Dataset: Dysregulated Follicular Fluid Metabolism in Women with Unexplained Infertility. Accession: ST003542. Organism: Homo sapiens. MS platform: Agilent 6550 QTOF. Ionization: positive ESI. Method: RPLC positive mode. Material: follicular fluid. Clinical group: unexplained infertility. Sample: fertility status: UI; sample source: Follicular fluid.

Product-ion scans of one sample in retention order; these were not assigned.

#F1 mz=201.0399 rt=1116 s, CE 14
111.982:21 114.982:56 115.977:46 132.077:22 141.955:31 141.987:26 142.046:47 142.954:29 142.997:100 161.035:36

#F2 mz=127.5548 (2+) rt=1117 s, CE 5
100.175:93 109.038:50 111.042:86 129.055:71 129.089:38 129.105:17 130.060:100 130.156:73 131.119:16

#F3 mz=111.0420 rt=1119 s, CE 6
111.042:100 111.078:13

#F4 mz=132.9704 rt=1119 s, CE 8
107.057:100 113.962:15

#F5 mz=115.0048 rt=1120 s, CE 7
113.962:28 115.052:100

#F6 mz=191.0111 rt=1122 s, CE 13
105.027:13 109.031:10 114.014:10 119.006:9 131.050:10 132.970:100 133.040:11 133.966:17 148.942:10 172.036:14

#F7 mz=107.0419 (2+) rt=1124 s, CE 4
109.081:100

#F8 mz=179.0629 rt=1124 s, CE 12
102.011:7 103.011:16 104.007:9 120.022:3 121.021:100 123.018:4 132.098:3 162.049:8 179.061:3

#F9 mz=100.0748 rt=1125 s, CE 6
100.018:7 100.035:13 100.081:100 100.526:9

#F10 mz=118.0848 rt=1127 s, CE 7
101.015:1 118.084:100

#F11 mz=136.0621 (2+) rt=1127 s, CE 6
101.016:27 101.044:2 107.042:36 117.993:1 119.027:33 120.039:13 136.059:100 138.050:10

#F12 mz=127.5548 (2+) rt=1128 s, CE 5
107.039:64 110.022:31 115.005:17 130.008:17 130.158:100 145.032:54

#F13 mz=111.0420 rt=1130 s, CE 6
111.042:100 111.078:10

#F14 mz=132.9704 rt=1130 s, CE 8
106.048:81 107.049:86 113.961:98 115.003:100 115.956:39 119.032:52

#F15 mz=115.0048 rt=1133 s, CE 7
113.961:100 114.062:42 115.005:44 115.049:23 115.072:30

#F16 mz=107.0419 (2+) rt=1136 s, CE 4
109.074:87 110.036:100

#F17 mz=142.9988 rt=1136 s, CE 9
100.030:44 102.009:15 115.095:47 125.022:37 127.023:62 128.058:100

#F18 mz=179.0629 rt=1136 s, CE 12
103.012:7 104.007:4 121.022:100 122.025:5 123.017:8 162.046:4 179.063:4

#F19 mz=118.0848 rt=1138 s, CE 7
118.064:1 118.084:100

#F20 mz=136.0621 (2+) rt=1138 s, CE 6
107.044:100 107.065:8 107.539:29 109.045:13 109.061:18 118.990:20 119.013:34 136.061:59 138.051:17

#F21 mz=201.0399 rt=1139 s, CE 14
104.006:18 114.982:100 115.981:21 121.984:16 141.970:17 142.046:19 142.998:66 143.027:22 143.038:15 143.994:26

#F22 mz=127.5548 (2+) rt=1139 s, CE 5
103.053:70 107.040:20 124.960:32 129.062:100 129.099:16 129.994:18 130.045:97 130.155:8

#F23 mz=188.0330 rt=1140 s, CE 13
112.967:30 128.021:25 128.058:26 129.019:15 129.991:100 130.046:22 130.976:42 130.990:22 148.942:41 172.033:18

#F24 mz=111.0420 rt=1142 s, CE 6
110.059:2 110.989:1 111.042:100 111.079:7

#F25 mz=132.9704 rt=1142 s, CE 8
105.067:100 107.048:51 115.004:75 116.046:40 132.972:94

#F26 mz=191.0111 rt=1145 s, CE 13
100.954:22 103.029:31 105.027:20 122.998:24 132.970:100 133.040:23 133.925:20 146.023:20 148.942:29 171.077:16

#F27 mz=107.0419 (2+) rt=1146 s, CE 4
109.049:100

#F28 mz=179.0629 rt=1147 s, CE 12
103.011:10 104.007:4 121.022:100 122.026:5 123.018:4 143.039:3 161.050:4 162.049:9 179.064:8

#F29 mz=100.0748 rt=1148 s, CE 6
100.018:24 100.081:100

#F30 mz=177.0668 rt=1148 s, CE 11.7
101.016:33 102.010:11 114.983:4 116.974:4 116.992:4 117.990:6 118.989:11 119.026:100 120.023:4 121.022:31

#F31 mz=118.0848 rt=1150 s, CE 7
101.016:2 118.085:100

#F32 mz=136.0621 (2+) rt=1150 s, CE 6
107.036:66 108.435:35 109.103:17 119.009:21 119.031:100 121.022:38 134.058:39 138.048:40

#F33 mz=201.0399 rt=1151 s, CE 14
108.041:24 114.966:22 114.981:84 115.975:37 141.047:23 141.953:33 142.998:100 143.042:28 158.057:33 161.055:27

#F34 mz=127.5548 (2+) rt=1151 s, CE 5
100.073:48 110.022:88 110.974:46 111.040:79 129.069:56 130.156:100

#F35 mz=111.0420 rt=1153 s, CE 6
107.574:1 111.042:100

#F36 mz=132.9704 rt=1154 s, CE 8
100.953:45 107.059:56 107.079:15 108.041:37 113.961:31 115.003:100 116.993:64

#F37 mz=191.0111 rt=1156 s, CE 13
103.032:17 107.083:16 116.993:19 132.900:18 132.970:100 133.040:27 135.036:39 148.940:16 150.942:19 157.017:39

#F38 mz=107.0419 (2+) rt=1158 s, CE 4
109.078:100 110.057:88

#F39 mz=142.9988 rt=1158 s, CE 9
103.953:37 111.044:32 116.006:100 116.042:13

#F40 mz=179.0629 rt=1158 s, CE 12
101.036:3 103.011:9 121.022:100 122.027:6 123.017:4 161.020:3 162.047:12

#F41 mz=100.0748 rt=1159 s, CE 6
100.021:11 100.037:38 100.047:20 100.081:100

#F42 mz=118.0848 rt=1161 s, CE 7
101.014:4 118.084:100

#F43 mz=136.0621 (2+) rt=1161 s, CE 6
101.016:14 115.002:18 119.025:41 119.984:18 136.059:100 137.568:14 138.022:7 138.051:17

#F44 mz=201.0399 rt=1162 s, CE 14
100.041:19 101.027:15 101.994:27 113.020:17 114.982:100 117.065:19 120.971:17 141.001:29 142.999:64 143.994:31

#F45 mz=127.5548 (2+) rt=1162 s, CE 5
100.272:19 107.042:100 107.097:6 109.038:49 110.004:48 111.040:52 130.048:62 130.084:26 132.342:12

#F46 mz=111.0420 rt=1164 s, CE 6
111.042:100 111.079:8

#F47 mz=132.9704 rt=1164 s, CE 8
102.008:18 103.032:59 104.045:18 106.062:22 107.045:62 117.042:46 118.073:40 132.971:100

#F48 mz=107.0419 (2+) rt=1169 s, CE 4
109.063:100

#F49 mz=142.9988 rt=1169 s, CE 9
115.087:93 117.057:100 123.951:84

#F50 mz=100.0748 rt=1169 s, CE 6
100.035:14 100.078:100 100.572:3

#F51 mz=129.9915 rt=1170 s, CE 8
103.051:61 111.958:35 112.967:100 113.962:15 128.058:65 129.992:45

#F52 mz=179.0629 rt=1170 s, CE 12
103.011:4 104.007:6 120.011:3 121.021:100 123.017:6 161.051:4 162.049:4 179.064:4

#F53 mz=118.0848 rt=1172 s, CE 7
100.047:3 118.084:100

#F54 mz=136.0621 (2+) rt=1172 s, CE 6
103.053:15 107.042:28 108.080:4 115.005:14 117.001:31 118.991:7 119.025:22 136.060:100 138.055:20

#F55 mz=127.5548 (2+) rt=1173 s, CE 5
101.059:96 109.063:58 111.041:100 112.018:51 129.109:54 129.136:12 129.152:31

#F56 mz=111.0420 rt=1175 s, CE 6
111.042:100 111.078:6

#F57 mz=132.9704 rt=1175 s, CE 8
102.009:14 105.067:100 116.050:22

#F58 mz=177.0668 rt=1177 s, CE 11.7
101.016:34 102.013:9 103.012:6 117.988:5 119.006:5 119.026:100 119.894:4 119.985:4 121.021:38 160.052:5

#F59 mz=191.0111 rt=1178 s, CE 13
101.016:34 103.032:38 105.026:23 107.057:19 128.030:20 132.971:100 133.044:22 134.883:15 150.907:18 162.063:15

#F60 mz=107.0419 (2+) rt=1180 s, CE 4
111.040:100
